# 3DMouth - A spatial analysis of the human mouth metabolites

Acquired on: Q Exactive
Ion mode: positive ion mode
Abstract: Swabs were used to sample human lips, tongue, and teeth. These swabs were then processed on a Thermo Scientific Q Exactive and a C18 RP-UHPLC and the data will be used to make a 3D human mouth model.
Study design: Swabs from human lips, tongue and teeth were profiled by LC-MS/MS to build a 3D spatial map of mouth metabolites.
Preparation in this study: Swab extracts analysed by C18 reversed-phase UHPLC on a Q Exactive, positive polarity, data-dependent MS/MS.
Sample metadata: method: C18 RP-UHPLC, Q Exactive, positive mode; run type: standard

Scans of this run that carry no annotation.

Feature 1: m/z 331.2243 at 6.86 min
83.0865 55; 95.0865 42; 107.0873 45; 123.0920 42; 140.9596 41;
149.0612 75; 171.0154 49; 269.1462 80; 287.1562 136; 331.2233 999

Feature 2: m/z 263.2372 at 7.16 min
79.0554 120; 81.0704 794; 83.0868 443; 93.0708 183; 95.0860 999;
97.1026 171; 105.0710 98; 107.0866 276; 109.1013 600; 111.0453 161;
119.0869 154; 121.1025 351; 123.1183 425; 128.9542 112; 133.1029 319;
135.1175 229; 137.1337 97; 147.1181 271; 149.1336 209; 155.0721 132;
161.1346 316; 163.1502 311; 165.1662 123; 173.0832 435; 245.1050 94;
245.2261 718; 246.2332 285; 259.1265 143

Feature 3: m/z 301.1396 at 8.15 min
89.0612 648; 95.0866 997; 96.0898 638; 97.1021 841; 109.1021 941;
162.9079 823; 187.2273 805; 256.2291 808; 284.2967 999; 285.2247 666

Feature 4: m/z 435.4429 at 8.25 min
90.9779 24; 98.9857 23; 111.0454 21; 116.1449 21; 116.9735 25;
155.0704 82; 156.0735 47; 157.0775 27; 158.9971 28; 173.0131 47;
174.9905 48; 177.0059 42; 189.0053 54; 191.0239 23; 200.2371 999;
201.2404 147; 203.0245 21; 270.3151 49; 301.2111 49; 313.1674 35;
331.1774 137; 332.1871 22; 349.1877 114; 350.1966 21; 367.2048 25

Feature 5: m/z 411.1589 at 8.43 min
81.0715 14; 83.0867 13; 89.0606 20; 95.0870 15; 133.0875 25;
151.0881 29; 164.1199 12; 301.1440 27; 330.3140 13; 343.2254 31;
344.2322 22; 411.1619 999

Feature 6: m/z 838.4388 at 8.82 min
87.0450 31; 89.0610 126; 91.0586 20; 95.0169 45; 103.0757 999;
107.8999 24; 117.0928 26; 133.0872 89; 147.0490 87; 147.1035 184;
149.0453 26; 167.0574 23; 169.0364 24; 225.0460 95; 226.0506 30;
299.0645 38; 314.2980 20; 519.5294 24

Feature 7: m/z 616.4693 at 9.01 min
81.0708 21; 89.0610 71; 103.0763 25; 133.0873 41; 186.2233 26;
200.2393 28; 255.2317 459; 256.2369 40; 270.3153 999; 271.3187 371;
281.2500 24; 283.2675 21; 309.2785 255; 310.2874 73

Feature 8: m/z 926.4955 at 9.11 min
87.0454 38; 89.0602 121; 91.0588 37; 95.0174 66; 103.0757 999;
104.0803 46; 133.0878 55; 147.0491 58; 147.1015 207; 177.1135 21;
225.0458 39; 227.0232 22

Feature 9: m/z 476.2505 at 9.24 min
75.0591 34; 85.0770 47; 87.0926 65; 90.9781 57; 91.9291 66;
97.0759 44; 111.0458 50; 155.0720 263; 173.0819 74; 200.2371 999;
201.2262 44; 201.2440 287; 217.1092 61; 235.0558 206; 242.2864 52;
243.2080 42; 243.2350 38; 268.9890 46; 291.1144 465; 292.1205 55;
347.1769 678; 348.1855 195; 403.2404 295; 431.3528 70; 433.2079 310;
434.2163 51; 459.3058 64

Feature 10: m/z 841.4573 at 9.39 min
87.0452 45; 89.0611 136; 91.0584 44; 95.0163 85; 103.0757 999;
104.0803 55; 133.0876 75; 147.0492 81; 147.1034 188; 169.0365 20;
191.0754 25; 195.0528 44; 225.0461 81; 299.0650 21; 359.0337 24;
447.3560 24

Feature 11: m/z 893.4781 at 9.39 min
87.0455 33; 89.0603 121; 91.0580 53; 95.0163 65; 103.0757 999;
104.0802 54; 133.0861 63; 147.0471 73; 147.1016 211; 167.0577 30;
181.0727 26; 195.0534 26; 225.0425 60; 285.0137 28; 299.0627 52;
359.0326 26; 447.3533 28

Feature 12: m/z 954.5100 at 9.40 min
87.0454 42; 89.0603 113; 91.0580 55; 95.0174 65; 103.0758 999;
104.0803 49; 117.0927 34; 133.0866 73; 145.0690 22; 147.0492 87;
147.1015 197; 225.0461 67; 285.0154 31; 299.0674 36

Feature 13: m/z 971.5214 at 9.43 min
87.0455 35; 89.0603 101; 91.0587 31; 95.0172 42; 103.0757 999;
104.0802 46; 133.0861 51; 147.0490 59; 147.1015 177; 167.0566 24;
225.0463 42; 299.0666 38

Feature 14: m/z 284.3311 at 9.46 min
85.0772 32; 95.0617 42; 99.0807 189; 102.1293 85; 109.0769 39;
110.0729 88; 116.9734 96; 124.0887 33; 136.0882 43; 137.0832 33;
148.0882 34; 149.0835 44; 151.0994 40; 161.0838 57; 163.0991 43;
172.2078 38; 175.0998 72; 176.0951 38; 186.2216 999; 187.2279 146;
201.1156 43; 202.1105 64; 228.8968 39; 233.8999 153; 238.8819 70;
240.2708 33; 243.1392 91; 261.8948 138

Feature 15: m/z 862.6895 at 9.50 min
89.0602 34; 95.0173 22; 103.0757 247; 116.1450 22; 133.0876 21;
147.0488 23; 147.1034 52; 200.2371 999; 201.2405 145

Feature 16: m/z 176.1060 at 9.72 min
81.0453 20; 82.0531 268; 83.0609 38; 93.0452 69; 94.0530 142;
95.0608 187; 96.0689 22; 97.0765 28; 107.0607 26; 108.0565 25;
108.0685 85; 109.0399 26; 109.0767 36; 110.0716 49; 120.0558 54;
122.0714 47; 134.0713 515; 135.0791 999; 136.0741 54; 136.0856 112;
137.0821 50; 137.0945 29; 148.0869 31; 149.0822 37; 150.1024 22;
153.0896 65; 161.0820 74; 176.1058 604

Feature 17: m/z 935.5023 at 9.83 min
87.0446 38; 89.0611 126; 91.0579 40; 95.0163 76; 103.0757 999;
104.0792 41; 117.0925 33; 133.0860 65; 145.0694 21; 147.0491 63;
147.1015 194; 167.0554 35; 191.0755 23; 195.0530 22; 225.0428 70;
227.0257 23; 237.0827 25; 285.0140 26; 299.0626 53; 359.0342 22

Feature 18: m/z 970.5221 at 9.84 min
87.0453 31; 89.0611 105; 91.0578 41; 95.0164 49; 103.0757 999;
104.0792 55; 117.0925 24; 133.0877 54; 147.0471 72; 147.1035 182;
225.0426 58; 299.0667 38; 359.0349 25; 447.3526 23

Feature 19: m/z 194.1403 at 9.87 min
83.0609 392; 85.0766 457; 95.0608 301; 97.0765 433; 98.0727 248;
108.0560 179; 109.0763 468; 110.0716 779; 111.0932 739; 112.0872 833;
114.1030 207; 122.0714 232; 123.0681 295; 124.0870 322; 125.0837 190;
126.1028 193; 136.0869 999; 137.1090 307; 138.1024 324; 149.0842 511;
150.1026 320; 151.0997 389; 152.1200 343; 153.1154 641; 177.1133 579;
178.1364 226; 179.1316 228; 194.1429 908

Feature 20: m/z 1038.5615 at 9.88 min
87.0454 34; 89.0602 105; 91.0578 48; 95.0163 80; 103.0757 999;
104.0803 58; 115.0766 24; 117.0922 22; 133.0875 62; 147.0490 64;
147.1016 186; 195.0530 27; 225.0425 53; 299.0663 34; 344.9804 22

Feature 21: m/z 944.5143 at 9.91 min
87.0454 44; 89.0602 128; 91.0580 53; 95.0164 79; 103.0757 999;
104.0790 75; 117.0923 37; 133.0865 55; 145.0696 32; 147.0491 75;
147.1015 198; 167.0576 27; 195.0521 22; 225.0465 76; 227.0254 31;
299.0615 54; 359.0333 27; 447.3548 33

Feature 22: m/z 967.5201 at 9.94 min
87.0456 40; 89.0602 131; 91.0580 60; 95.0163 77; 103.0757 999;
104.0791 65; 117.0926 39; 133.0876 60; 147.0490 75; 147.1034 216;
225.0466 66; 227.0252 34; 299.0623 67; 359.0331 31

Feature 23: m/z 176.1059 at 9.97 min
81.0453 22; 82.0531 254; 83.0609 36; 93.0452 76; 94.0531 135;
95.0608 191; 96.0689 24; 97.0765 27; 107.0607 27; 108.0565 26;
108.0685 70; 109.0398 23; 109.0767 35; 110.0716 49; 120.0558 49;
122.0715 50; 134.0713 517; 135.0791 999; 136.0741 59; 136.0855 111;
137.0820 48; 137.0944 26; 148.0868 28; 149.0820 39; 150.1023 22;
153.0895 65; 161.0820 76; 176.1057 547

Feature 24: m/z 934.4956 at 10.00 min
87.0447 46; 89.0602 131; 91.0580 46; 95.0164 84; 103.0757 999;
104.0791 55; 117.0927 26; 133.0876 73; 145.0696 27; 147.0471 85;
147.1015 176; 167.0575 28; 191.0759 32; 195.0533 23; 225.0431 60;
270.3161 53; 271.3225 39; 285.0121 23; 299.0622 49

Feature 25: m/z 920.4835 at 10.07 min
87.0455 49; 89.0603 119; 91.0587 54; 95.0163 103; 103.0757 999;
104.0791 66; 117.0927 37; 133.0875 53; 147.0475 77; 147.1015 184;
167.0578 37; 191.0761 33; 225.0428 67; 299.0632 66; 359.0305 22

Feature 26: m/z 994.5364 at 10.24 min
87.0454 48; 89.0602 105; 95.0164 67; 103.0757 999; 104.0805 43;
117.0922 31; 133.0858 57; 147.0475 65; 147.1035 185; 191.0748 24;
225.0431 56; 227.0253 31; 299.0663 37

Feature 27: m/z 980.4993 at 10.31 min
87.0449 30; 89.0602 121; 91.0587 55; 95.0163 84; 103.0757 999;
104.0805 53; 107.0535 23; 117.0926 42; 133.0876 57; 147.0490 53;
147.1035 147; 167.0567 22; 225.0463 54; 299.0657 49; 359.0320 41;
407.2289 22; 447.3485 27

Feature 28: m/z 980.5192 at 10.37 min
87.0454 39; 89.0601 104; 91.0589 55; 95.0164 72; 103.0757 999;
133.0871 41; 147.0493 48; 147.1016 168; 225.0463 43; 285.0122 37;
299.0665 51

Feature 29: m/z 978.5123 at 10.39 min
87.0454 37; 89.0612 101; 91.0587 39; 95.0164 58; 103.0757 999;
104.0802 48; 133.0878 52; 147.0476 66; 147.1015 183; 195.0517 22;
225.0467 70; 227.0250 32; 285.0143 39; 299.0609 52; 359.0336 27

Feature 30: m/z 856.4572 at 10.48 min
87.0452 32; 89.0602 118; 91.0585 55; 95.0173 71; 103.0757 999;
104.0797 33; 133.0878 92; 147.0492 83; 147.1015 195; 167.0573 33;
189.0969 23; 225.0466 68; 253.1679 20; 285.0131 45; 299.0639 27

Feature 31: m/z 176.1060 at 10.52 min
81.0453 24; 82.0531 285; 83.0610 34; 93.0452 79; 94.0530 156;
95.0609 190; 96.0690 27; 97.0765 31; 107.0607 26; 108.0565 25;
108.0685 89; 109.0767 35; 110.0716 46; 120.0558 59; 122.0715 49;
134.0713 557; 135.0791 999; 136.0741 61; 136.0857 123; 137.0821 51;
137.0945 31; 148.0867 28; 149.0822 42; 150.1024 23; 153.0895 67;
160.0868 26; 161.0820 78; 176.1057 574

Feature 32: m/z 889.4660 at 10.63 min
87.0455 47; 89.0612 115; 91.0588 56; 95.0163 69; 103.0757 999;
104.0802 62; 133.0876 64; 147.0492 71; 147.1035 190; 167.0568 22;
225.0428 78; 285.0121 37; 299.0663 47; 359.0333 20

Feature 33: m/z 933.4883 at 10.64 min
87.0456 44; 89.0611 113; 91.0588 51; 95.0164 67; 103.0757 999;
104.0803 50; 133.0873 41; 147.0473 66; 147.1014 185; 225.0427 74;
270.3151 198; 271.3235 63; 299.0669 58

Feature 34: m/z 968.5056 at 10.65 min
87.0454 49; 89.0602 121; 91.0584 27; 95.0173 75; 103.0757 999;
104.0804 50; 133.0878 65; 147.0490 71; 147.1015 171; 195.0523 23;
225.0461 55; 227.0248 20; 299.0656 52

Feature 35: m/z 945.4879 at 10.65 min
89.0601 109; 91.0588 52; 95.0170 55; 103.0757 999; 104.0798 48;
133.0875 59; 147.0490 71; 147.1013 172; 189.0955 20; 195.0527 22;
225.0463 61; 447.3503 30

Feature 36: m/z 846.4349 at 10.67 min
77.0064 24; 87.0452 30; 89.0602 124; 91.0585 34; 95.0172 84;
103.0756 999; 104.0797 22; 133.0876 66; 147.0489 65; 147.1035 189;
167.0575 22; 195.0518 20; 225.0461 73; 285.0122 20; 299.0664 26;
447.3551 22

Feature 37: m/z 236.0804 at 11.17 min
84.9603 183; 87.0454 28; 102.9715 24; 113.9654 87; 131.9755 62;
141.9604 27; 155.0701 197; 155.9769 102; 163.0277 106; 169.9352 117;
172.9798 84; 173.0830 63; 183.9120 243; 185.9294 57; 186.9372 24;
193.0991 25; 201.9256 228; 203.9384 178; 208.8861 33; 213.9224 999;
214.0885 59; 214.9259 67; 217.1093 28; 219.9363 81; 226.8963 33;
228.9114 23; 231.9330 172; 236.0800 235

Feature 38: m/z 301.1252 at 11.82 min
215.0709 37; 251.8891 48; 254.8505 70; 301.1255 999

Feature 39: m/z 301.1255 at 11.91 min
84.9607 37; 92.9495 32; 163.8035 34; 238.8764 36; 251.8874 62;
301.1254 999
